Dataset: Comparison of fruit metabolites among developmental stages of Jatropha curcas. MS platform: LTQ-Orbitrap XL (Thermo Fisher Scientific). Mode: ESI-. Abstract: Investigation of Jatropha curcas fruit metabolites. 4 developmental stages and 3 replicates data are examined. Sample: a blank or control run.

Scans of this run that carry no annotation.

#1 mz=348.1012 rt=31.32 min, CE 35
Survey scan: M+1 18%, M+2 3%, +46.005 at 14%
strong (>30%): 207.0165 304.0609

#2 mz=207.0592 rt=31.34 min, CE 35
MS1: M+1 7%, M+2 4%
strong (>30%): 74.0395 173.0083
medium (5-30%): 161.1116 189.1682
weak (<5%): 134.1754 163.0650

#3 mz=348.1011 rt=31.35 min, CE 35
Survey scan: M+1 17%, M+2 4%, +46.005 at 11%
strong (>30%): 207.0477 304.0581

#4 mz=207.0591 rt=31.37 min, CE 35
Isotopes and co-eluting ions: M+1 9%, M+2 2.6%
strong (>30%): 73.9797 161.1038 173.0726
medium (5-30%): 189.1298
weak (<5%): 84.0274

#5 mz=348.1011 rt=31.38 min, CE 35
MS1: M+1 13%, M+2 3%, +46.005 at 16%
strong (>30%): 207.0645 304.1522

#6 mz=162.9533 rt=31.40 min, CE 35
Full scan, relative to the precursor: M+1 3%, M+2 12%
strong (>30%): 125.0164 127.0084
medium (5-30%): 119.1330 132.9703
weak (<5%): 91.9781

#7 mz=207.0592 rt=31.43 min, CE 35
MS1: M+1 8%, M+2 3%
strong (>30%): 74.0754 173.0670
medium (5-30%): 161.0929 189.0147

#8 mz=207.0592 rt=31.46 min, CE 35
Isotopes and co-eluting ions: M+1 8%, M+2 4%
strong (>30%): 73.9446 173.0763
medium (5-30%): 161.0502 189.0031
weak (<5%): 84.0000 162.9630

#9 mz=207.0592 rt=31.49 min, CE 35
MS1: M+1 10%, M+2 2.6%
strong (>30%): 74.0398 161.1455 173.0493
medium (5-30%): 189.1086
weak (<5%): 162.9777

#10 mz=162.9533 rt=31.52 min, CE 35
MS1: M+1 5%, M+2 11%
strong (>30%): 125.0074 127.0395
medium (5-30%): 119.0479
weak (<5%): 62.0889

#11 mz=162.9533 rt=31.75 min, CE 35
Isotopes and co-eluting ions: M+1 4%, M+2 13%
strong (>30%): 124.9749 127.0410
medium (5-30%): 119.0904 120.0412

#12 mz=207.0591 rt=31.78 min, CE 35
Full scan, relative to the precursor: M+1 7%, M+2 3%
strong (>30%): 74.0598 173.1597
medium (5-30%): 161.0214 189.0394
weak (<5%): 134.0858 163.1499

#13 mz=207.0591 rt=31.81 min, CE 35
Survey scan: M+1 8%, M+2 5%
strong (>30%): 73.9847 173.0878
medium (5-30%): 161.0320 189.1107
weak (<5%): 163.0436

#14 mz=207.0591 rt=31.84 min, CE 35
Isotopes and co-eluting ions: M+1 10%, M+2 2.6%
strong (>30%): 74.0416 161.1158 173.0667
medium (5-30%): 189.0480
weak (<5%): 134.1661 162.9738

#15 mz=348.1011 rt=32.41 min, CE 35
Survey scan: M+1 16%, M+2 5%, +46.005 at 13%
strong (>30%): 207.0806 304.0810

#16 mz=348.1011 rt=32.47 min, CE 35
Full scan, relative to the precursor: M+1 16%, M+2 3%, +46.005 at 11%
strong (>30%): 207.0800 304.0402

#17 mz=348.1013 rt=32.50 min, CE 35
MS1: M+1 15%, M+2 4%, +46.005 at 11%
strong (>30%): 207.0192 304.0413

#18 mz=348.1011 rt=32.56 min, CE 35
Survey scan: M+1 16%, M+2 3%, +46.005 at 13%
strong (>30%): 207.0627 304.1440

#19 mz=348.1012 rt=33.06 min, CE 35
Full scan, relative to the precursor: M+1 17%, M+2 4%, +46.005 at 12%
strong (>30%): 207.0674 304.0725

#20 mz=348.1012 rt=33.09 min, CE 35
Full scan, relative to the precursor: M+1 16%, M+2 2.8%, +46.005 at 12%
strong (>30%): 207.0763 304.0369

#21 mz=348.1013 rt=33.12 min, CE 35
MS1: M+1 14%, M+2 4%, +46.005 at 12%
strong (>30%): 207.0691 304.0077

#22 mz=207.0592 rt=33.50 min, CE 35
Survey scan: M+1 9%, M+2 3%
strong (>30%): 74.0712 173.0431
medium (5-30%): 161.0987 189.1133
weak (<5%): 134.1634 163.0990

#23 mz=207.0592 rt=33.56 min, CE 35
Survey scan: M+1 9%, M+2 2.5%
strong (>30%): 74.0152 173.1337
medium (5-30%): 134.0743 161.1103 189.1082

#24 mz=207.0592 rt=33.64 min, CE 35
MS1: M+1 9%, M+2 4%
strong (>30%): 74.0142 173.0572
medium (5-30%): 161.1424 189.1389
weak (<5%): 134.0598 163.0157

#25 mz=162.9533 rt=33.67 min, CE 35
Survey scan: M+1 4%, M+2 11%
strong (>30%): 125.0066 126.9386

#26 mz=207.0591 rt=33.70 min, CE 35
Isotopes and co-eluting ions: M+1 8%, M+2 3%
strong (>30%): 74.0030 173.0376
medium (5-30%): 134.0617 161.1255 189.1472

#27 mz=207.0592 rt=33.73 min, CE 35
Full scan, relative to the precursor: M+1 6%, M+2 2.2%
strong (>30%): 74.0544 173.0663
medium (5-30%): 160.9669 189.0927

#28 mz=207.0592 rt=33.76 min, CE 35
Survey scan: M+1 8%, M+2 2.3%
strong (>30%): 74.0310 173.0082
medium (5-30%): 161.0105
weak (<5%): 134.1178

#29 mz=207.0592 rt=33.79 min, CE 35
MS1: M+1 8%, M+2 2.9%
strong (>30%): 73.9834 173.0207
medium (5-30%): 161.1269 189.1357

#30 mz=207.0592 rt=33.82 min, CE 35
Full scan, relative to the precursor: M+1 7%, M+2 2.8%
strong (>30%): 74.0822 173.0254
medium (5-30%): 161.0651 189.1226

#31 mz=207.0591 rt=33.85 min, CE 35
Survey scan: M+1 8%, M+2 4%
strong (>30%): 74.0285 173.1503
medium (5-30%): 161.0556 188.9917
weak (<5%): 163.0988

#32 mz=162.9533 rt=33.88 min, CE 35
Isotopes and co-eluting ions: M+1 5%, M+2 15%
strong (>30%): 125.0533 127.0588
weak (<5%): 119.1484

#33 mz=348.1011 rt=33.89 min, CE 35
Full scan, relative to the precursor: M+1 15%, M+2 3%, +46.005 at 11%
strong (>30%): 207.0444 304.0209

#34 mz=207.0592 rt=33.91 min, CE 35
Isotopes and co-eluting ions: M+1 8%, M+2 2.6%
strong (>30%): 73.9768 173.1413
medium (5-30%): 161.0088 189.0516

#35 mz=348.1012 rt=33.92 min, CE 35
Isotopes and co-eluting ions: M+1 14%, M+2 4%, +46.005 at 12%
strong (>30%): 207.0329 304.0772

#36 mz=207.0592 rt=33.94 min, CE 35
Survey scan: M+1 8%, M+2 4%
strong (>30%): 74.0958 161.0654 173.0716
medium (5-30%): 189.1521
weak (<5%): 134.1790 163.0260

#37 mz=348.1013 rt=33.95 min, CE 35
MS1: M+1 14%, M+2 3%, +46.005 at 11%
strong (>30%): 207.0488 304.0264

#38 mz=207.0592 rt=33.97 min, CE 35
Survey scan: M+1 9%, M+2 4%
strong (>30%): 74.0908 173.0846
medium (5-30%): 161.1012 189.1747
weak (<5%): 134.0212 163.0723

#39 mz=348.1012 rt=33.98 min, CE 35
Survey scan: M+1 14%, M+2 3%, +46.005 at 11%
strong (>30%): 207.0891 304.1072

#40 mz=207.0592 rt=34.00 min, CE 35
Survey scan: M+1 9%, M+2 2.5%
strong (>30%): 74.0685 161.0466 173.0391
medium (5-30%): 189.0759

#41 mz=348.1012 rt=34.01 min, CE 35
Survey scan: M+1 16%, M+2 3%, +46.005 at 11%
strong (>30%): 207.0506 304.0895

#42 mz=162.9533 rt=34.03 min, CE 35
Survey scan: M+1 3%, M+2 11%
strong (>30%): 125.0694 126.9856
medium (5-30%): 118.9407

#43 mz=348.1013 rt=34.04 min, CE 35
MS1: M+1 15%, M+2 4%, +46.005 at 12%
strong (>30%): 207.1569 304.0492

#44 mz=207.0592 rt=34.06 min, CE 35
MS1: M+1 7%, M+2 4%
strong (>30%): 74.0577 173.1213
medium (5-30%): 161.0872 189.0651
weak (<5%): 163.0707

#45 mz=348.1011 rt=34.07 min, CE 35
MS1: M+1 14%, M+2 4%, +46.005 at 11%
strong (>30%): 207.0475 304.1237

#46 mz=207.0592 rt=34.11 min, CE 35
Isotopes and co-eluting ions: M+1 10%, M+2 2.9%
strong (>30%): 74.0102 173.0346
medium (5-30%): 161.1501 189.0910

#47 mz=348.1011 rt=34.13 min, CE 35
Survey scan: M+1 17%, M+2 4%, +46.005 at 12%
strong (>30%): 207.0976 304.1736

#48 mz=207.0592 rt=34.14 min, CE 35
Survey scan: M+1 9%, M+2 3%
strong (>30%): 74.0844 173.1523
medium (5-30%): 161.1098 189.1240

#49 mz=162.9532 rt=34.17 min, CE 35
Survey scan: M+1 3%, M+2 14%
strong (>30%): 124.9415 127.1075
medium (5-30%): 105.1419 119.0419 119.9996
weak (<5%): 103.0185 116.0998 145.1078

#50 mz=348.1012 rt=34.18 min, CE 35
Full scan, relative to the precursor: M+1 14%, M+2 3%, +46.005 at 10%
strong (>30%): 207.0923 304.0606

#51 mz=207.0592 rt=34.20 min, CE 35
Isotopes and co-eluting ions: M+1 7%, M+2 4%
strong (>30%): 74.0512 172.9964
medium (5-30%): 161.0786 189.1806
weak (<5%): 134.1218
